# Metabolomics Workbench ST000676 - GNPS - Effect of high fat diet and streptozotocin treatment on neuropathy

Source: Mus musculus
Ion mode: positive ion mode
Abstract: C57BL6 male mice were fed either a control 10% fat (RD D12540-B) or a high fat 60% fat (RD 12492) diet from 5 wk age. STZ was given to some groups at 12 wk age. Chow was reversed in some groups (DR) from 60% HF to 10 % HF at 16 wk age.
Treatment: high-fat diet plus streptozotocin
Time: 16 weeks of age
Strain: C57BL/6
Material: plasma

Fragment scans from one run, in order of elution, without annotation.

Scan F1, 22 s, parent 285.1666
<mz_values>104.991 120.965 135.002 142.083 155.029 165.010 177.042 179.037 186.992 201.118 202.966 225.031 229.100 285.163</mz_values>
<intensity_values>122 262 61 47 129 78 46 61 39 30 576 213 79 1000</intensity_values>

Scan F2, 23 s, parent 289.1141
<mz_values>61.999 87.977 105.003 112.895 114.893 149.018 170.860 186.991 202.119 206.980 207.006 207.037 289.112</mz_values>
<intensity_values>37 20 429 82 35 25 21 20 19 27 20 18 1000</intensity_values>

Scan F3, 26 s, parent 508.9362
<mz_values>104.991 202.970 260.927 262.926 262.982 276.905 284.975 300.982 344.984 426.930 426.981 448.889 448.958 464.988</mz_values>
<intensity_values>60 53 52 200 621 55 92 87 1000 230 82 79 89 58</intensity_values>

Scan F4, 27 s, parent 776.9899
<mz_values>284.974 300.956 425.140 448.978 515.007 530.977 554.202 613.005 694.981 695.002 716.920 716.995 717.120 776.994</mz_values>
<intensity_values>371 130 221 435 124 343 128 304 162 117 146 119 146 1000</intensity_values>

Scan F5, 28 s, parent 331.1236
<mz_values>104.993 271.103 331.125</mz_values>
<intensity_values>870 1000 664</intensity_values>

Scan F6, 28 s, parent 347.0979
<mz_values>120.966 287.076 347.099</mz_values>
<intensity_values>1000 877 616</intensity_values>

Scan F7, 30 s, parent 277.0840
<mz_values>98.980 112.898 133.100 157.045 161.090 168.096 195.037 203.114 217.056 219.172 221.111 235.166 259.134 277.083</mz_values>
<intensity_values>20 23 13 48 35 16 21 14 19 48 52 33 20 1000</intensity_values>

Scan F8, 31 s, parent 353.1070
<mz_values>87.979 104.994 152.968 271.060 271.100 293.084 311.089 336.195 353.105</mz_values>
<intensity_values>27 102 21 33 402 520 28 37 1000</intensity_values>

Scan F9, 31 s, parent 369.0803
<mz_values>105.070 120.965 142.943 249.098 279.008 287.076 287.126 287.159 301.141 309.056 309.093 322.994 351.179 369.078</mz_values>
<intensity_values>91 26 38 45 30 30 341 71 322 35 39 21 31 1000</intensity_values>

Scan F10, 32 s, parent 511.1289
<mz_values>285.105 285.144 369.069 437.194 451.074 453.166 511.123</mz_values>
<intensity_values>28 93 30 107 48 603 1000</intensity_values>

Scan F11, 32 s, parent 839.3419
<mz_values>425.134 453.164 839.336</mz_values>
<intensity_values>578 1000 124</intensity_values>

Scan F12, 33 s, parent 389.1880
<mz_values>105.071 106.074 107.079 121.064 122.066 129.052 162.901 283.110 344.986 348.094 356.075 371.189 372.282 389.186</mz_values>
<intensity_values>352 201 104 61 30 43 32 42 58 177 28 57 43 1000</intensity_values>
